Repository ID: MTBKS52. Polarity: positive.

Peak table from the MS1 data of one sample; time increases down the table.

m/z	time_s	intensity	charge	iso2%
140.996	755	2.2e1	-	-
130.970	755	9.1e0	-	-
149.028	756	3.4e1	1	-
301.139	756	1.0e1	-	-
145.961	757	1.8e1	-	-
111.984	757	1.0e1	-	-
223.995	757	1.7e1	-	-
154.972	757	1.0e1	-	-
156.987	758	1.5e1	-	-
140.961	758	8.5e0	-	-
517.390	759	9.1e0	-	-
138.978	760	1.4e1	-	-
114.018	760	9.1e0	-	-
143.965	760	4.2e1	-	-
473.362	761	1.9e1	-	-
101.509	761	9.1e0	-	-
468.393	762	1.6e1	-	-
130.975	762	1.4e1	-	-
243.889	763	2.7e1	-	-
144.988	763	1.7e1	-	-
100.016	763	1.6e1	-	-
184.991	765	4.7e1	-	-
156.999	766	1.2e1	-	-
111.985	766	1.0e1	-	-
588.365	766	1.0e1	-	-
242.892	766	8.1e0	-	-
113.966	767	3.2e1	-	-
213.889	767	8.1e0	-	-
429.331	768	3.3e1	-	-
145.958	768	1.9e1	-	-
223.995	768	1.9e1	-	-
241.890	770	1.8e1	-	-
100.014	770	1.7e1	-	-
101.074	770	1.2e1	-	-
165.995	770	1.7e1	-	-
154.975	771	1.9e1	-	-
117.964	772	1.4e1	-	-
101.509	772	9.1e0	-	-
468.390	773	9.1e0	-	-
241.892	773	2.0e1	-	-
158.966	774	3.9e1	-	-
113.969	774	3.0e1	-	-
140.962	774	8.8e0	-	-
363.319	775	1.7e1	-	-
165.989	775	2.1e1	-	-
510.290	776	1.9e1	-	-
385.303	776	2.1e1	-	-
137.968	776	1.3e1	-	-
256.925	777	1.0e1	-	-
128.955	778	1.5e1	-	-
394.353	778	1.1e1	-	-
531.282	779	2.0e1	-	-
137.972	779	1.5e1	-	-
394.370	779	1.1e1	-	-
141.967	779	3.2e1	-	-
113.017	779	3.0e1	-	-
130.972	779	1.0e1	-	-
141.000	780	3.1e1	-	-
144.985	781	1.4e1	-	-
341.275	781	1.2e1	-	-
125.966	781	1.0e1	-	-
154.982	781	2.2e1	-	-
101.072	781	1.5e1	-	-
678.488	781	1.1e1	-	-
101.014	781	9.5e0	-	-
466.220	781	8.1e0	-	-
429.324	782	1.0e1	-	-
184.988	782	4.0e1	-	-
100.012	784	1.2e1	-	-
149.025	784	9.1e0	-	-
184.992	784	3.9e1	-	-
113.967	784	3.0e1	-	-
141.964	784	3.0e1	-	-
350.336	785	1.1e1	-	-
141.003	785	2.5e1	-	-
125.973	785	1.2e1	-	-
140.963	785	1.1e1	-	-
186.975	786	3.5e1	-	-
141.967	786	3.0e1	-	-
223.997	786	2.2e1	-	-
141.989	786	2.7e1	-	-
385.292	786	1.2e1	-	-
590.435	786	1.1e1	-	-
101.510	787	1.1e1	-	-
256.922	787	1.4e1	-	-
117.963	787	1.2e1	-	-
110.020	788	3.2e1	-	-
241.892	788	2.2e1	-	-
284.925	788	1.3e1	-	-
182.197	788	8.1e0	-	-
526.439	788	8.1e0	-	-
142.993	789	1.9e1	-	-
353.275	790	3.0e1	-	-
165.991	790	2.0e1	-	-
100.013	790	1.2e1	-	-
140.996	791	2.7e1	-	-
101.010	791	1.1e1	-	-
156.995	791	1.0e1	-	-
149.023	791	8.1e0	-	-
113.020	792	2.4e1	-	-
113.969	792	2.5e1	-	-
158.965	793	3.4e1	-	-
128.952	793	1.5e1	-	-
463.317	793	9.1e0	-	-
143.966	794	4.5e1	-	-
340.365	794	1.6e1	-	-
178.995	794	9.1e0	-	-
154.976	794	1.8e1	-	-
158.004	795	1.2e1	-	-
145.958	796	2.4e1	-	-
137.966	796	1.5e1	-	-
245.883	796	1.3e1	-	-
158.970	796	2.4e1	-	-
140.998	797	3.8e1	-	-
128.955	797	1.1e1	-	-
165.994	797	1.5e1	-	-
101.012	797	1.0e1	-	-
125.966	797	8.4e0	-	-
158.008	798	1.1e1	-	-
143.963	798	4.1e1	-	-
142.992	798	1.7e1	-	-
156.996	799	1.6e1	-	-
114.015	799	1.1e1	-	-
130.971	799	9.1e0	-	-
100.012	800	1.6e1	-	-
101.512	800	1.2e1	-	-
141.988	801	3.6e1	-	-
158.967	801	3.2e1	-	-
141.961	801	3.1e1	-	-
145.960	801	1.6e1	-	-
137.963	802	1.4e1	-	-
112.973	802	8.1e0	-	-
115.966	803	2.8e1	-	-
401.308	804	1.0e1	-	-
340.364	804	8.1e0	-	-
154.974	805	1.8e1	-	-
156.993	805	1.5e1	-	-
138.980	805	9.8e0	-	-
101.011	806	1.1e1	-	-
115.969	807	3.4e1	-	-
182.968	807	3.7e1	-	-
100.014	807	1.6e1	-	-
140.998	808	4.2e1	-	-
244.888	808	9.1e0	-	-
143.964	808	5.0e1	-	-
284.919	808	1.5e1	-	-
153.967	808	1.2e1	-	-
245.883	809	2.1e1	-	-
143.965	809	5.0e1	-	-
243.888	809	3.5e1	-	-
112.520	810	3.9e1	-	-
142.995	810	1.8e1	-	-
137.965	810	1.2e1	-	-
125.968	811	1.3e1	-	-
113.969	811	2.1e1	-	-
403.237	812	9.1e0	-	-
417.262	812	9.1e0	-	-
113.964	812	1.9e1	-	-
165.992	813	1.6e1	-	-
300.989	813	1.1e1	-	-
790.607	813	8.1e0	-	-
141.002	813	3.4e1	-	-
336.323	813	1.3e1	-	-
685.132	813	1.2e1	-	-
243.895	814	3.2e1	-	-
443.337	815	2.3e1	-	-
491.281	815	1.8e1	-	-
511.228	815	1.5e1	-	-
137.968	815	1.3e1	-	-
987.531	815	1.0e1	-	-
965.543	815	3.3e1	1	-
337.279	815	1.7e1	-	-
117.962	815	1.5e1	-	-
1022.459	815	1.1e1	-	-
578.195	816	2.2e1	-	-
304.982	816	2.2e1	-	-
449.266	816	1.3e1	-	-
128.955	816	1.2e1	-	-
304.976	816	2.6e1	-	-
271.098	816	2.5e1	2	-
484.274	816	2.3e1	-	-
521.251	816	9.1e0	-	-
156.990	816	8.6e0	-	-
541.194	817	5.1e1	-	-
537.197	817	2.7e1	-	-
290.616	817	3.4e1	-	-
243.888	817	2.7e1	-	-
141.961	817	1.8e1	-	-
284.919	817	1.3e1	-	-
270.602	818	1.6e1	-	-
114.017	818	1.0e1	-	-
512.219	818	8.1e0	-	-
113.967	819	2.2e1	-	-
536.193	820	1.4e1	-	-
302.988	820	2.9e1	-	-
182.970	820	2.8e1	-	-
241.890	820	1.8e1	-	-
337.276	820	1.2e1	-	-
138.978	821	1.1e1	-	-
878.645	821	8.1e0	-	-
